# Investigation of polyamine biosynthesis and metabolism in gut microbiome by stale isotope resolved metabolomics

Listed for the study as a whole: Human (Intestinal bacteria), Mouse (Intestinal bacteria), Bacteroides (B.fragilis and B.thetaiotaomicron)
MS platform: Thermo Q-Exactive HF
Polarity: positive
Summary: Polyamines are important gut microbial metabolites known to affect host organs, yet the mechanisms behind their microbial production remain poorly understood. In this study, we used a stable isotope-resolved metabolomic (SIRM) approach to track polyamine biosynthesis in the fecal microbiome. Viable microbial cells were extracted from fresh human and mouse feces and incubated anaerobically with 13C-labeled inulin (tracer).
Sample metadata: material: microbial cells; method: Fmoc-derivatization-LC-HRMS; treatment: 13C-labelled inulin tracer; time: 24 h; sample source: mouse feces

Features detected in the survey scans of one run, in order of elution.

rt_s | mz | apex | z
335 | 415.1765 | 9.0e5 | -
335 | 411.2270 | 8.5e5 | 1
336 | 116.0527 | 1.9e6 | -
336 | 101.0963 | 1.6e6 | -
336 | 419.1900 | 2.7e6 | 1
336 | 130.1641 | 2.4e6 | -
336 | 311.1747 | 2.2e6 | -
336 | 317.2217 | 1.9e6 | 1
336 | 684.3043 | 1.4e6 | -
336 | 80.0500 | 1.2e6 | -
337 | 131.1567 | 9.0e5 | -
337 | 571.2388 | 8.1e5 | 1
337 | 130.1193 | 7.7e5 | 1
337 | 130.1544 | 2.4e6 | -
337 | 91.0394 | 1.7e6 | -
337 | 608.3066 | 1.7e6 | -
338 | 114.0914 | 2.3e6 | -
339 | 116.0527 | 1.7e6 | -
339 | 369.1801 | 1.7e6 | 1
339 | 483.2230 | 8.2e5 | -
339 | 102.1280 | 3.4e6 | -
339 | 91.0393 | 1.6e6 | -
339 | 340.1648 | 9.7e5 | 1
339 | 130.1990 | 8.5e5 | 1
340 | 456.2120 | 3.5e6 | 1
340 | 131.1565 | 9.6e5 | -
340 | 89.0601 | 4.1e6 | -
340 | 130.1641 | 2.0e6 | 1
340 | 116.0527 | 1.9e6 | -
341 | 130.1185 | 8.5e5 | -
341 | 88.1125 | 2.3e6 | -
341 | 115.1118 | 1.1e6 | -
341 | 89.0601 | 4.3e6 | -
341 | 130.1545 | 2.4e6 | -
341 | 91.0393 | 1.8e6 | -
341 | 428.7148 | 1.2e6 | 2
342 | 426.2014 | 2.3e6 | 1
342 | 136.0213 | 1.8e6 | -
342 | 101.0963 | 1.6e6 | -
342 | 130.1986 | 8.1e5 | -
343 | 470.2277 | 5.1e6 | 1
343 | 114.0914 | 2.2e6 | -
343 | 158.0026 | 1.9e6 | -
343 | 440.2171 | 3.0e6 | 1
344 | 102.1279 | 3.6e6 | -
344 | 80.0500 | 1.3e6 | -
344 | 537.2699 | 8.6e5 | 1
344 | 131.1565 | 1.1e6 | -
345 | 91.0393 | 1.6e6 | -
345 | 130.1227 | 1.1e6 | -
345 | 498.2226 | 2.1e6 | 1
345 | 136.0213 | 1.7e6 | -
346 | 101.0963 | 1.4e6 | -
346 | 327.1431 | 1.0e6 | 1
346 | 175.0599 | 7.6e5 | -
346 | 102.1280 | 3.4e6 | -
346 | 114.0914 | 2.2e6 | -
346 | 130.1228 | 9.0e5 | -
346 | 130.1545 | 2.5e6 | -
346 | 135.0803 | 1.1e6 | -
347 | 372.2009 | 1.2e6 | -
347 | 85.0652 | 9.5e5 | -
348 | 136.0213 | 1.8e6 | -
348 | 118.0652 | 8.4e5 | 1
348 | 116.0527 | 1.9e6 | -
348 | 91.0394 | 1.6e6 | -
348 | 195.0801 | 1.6e6 | -
348 | 101.0964 | 1.6e6 | -
348 | 102.1280 | 3.2e6 | -
348 | 130.1544 | 2.7e6 | -
348 | 88.1125 | 2.6e6 | -
348 | 184.1150 | 1.2e6 | -
348 | 130.1188 | 9.4e5 | 1
348 | 492.7442 | 8.4e5 | 2
349 | 466.2329 | 1.9e6 | 1
349 | 165.0697 | 7.9e5 | 1
350 | 708.3780 | 1.1e6 | 1
350 | 104.0497 | 2.5e6 | -
350 | 91.0393 | 1.6e6 | -
350 | 101.0964 | 1.5e6 | 1
350 | 485.3075 | 1.0e6 | 1
350 | 115.1118 | 1.0e6 | -
350 | 130.1540 | 2.5e6 | -
350 | 192.1016 | 1.2e6 | 1
351 | 707.3748 | 2.6e6 | -
351 | 114.0914 | 2.3e6 | -
351 | 130.1990 | 8.5e5 | 1
351 | 441.2011 | 6.8e5 | 1
352 | 102.1279 | 3.7e6 | -
352 | 555.2803 | 9.7e5 | 1
353 | 353.1963 | 8.4e5 | 1
353 | 81.0704 | 2.0e6 | -
353 | 131.1559 | 1.3e6 | -
353 | 434.6983 | 8.2e5 | -
353 | 130.1226 | 1.1e6 | -
354 | 532.2431 | 6.6e5 | 1
354 | 89.0601 | 3.8e6 | -
354 | 180.0884 | 2.1e6 | -
354 | 391.1618 | 1.7e6 | -
354 | 191.1023 | 6.6e5 | -
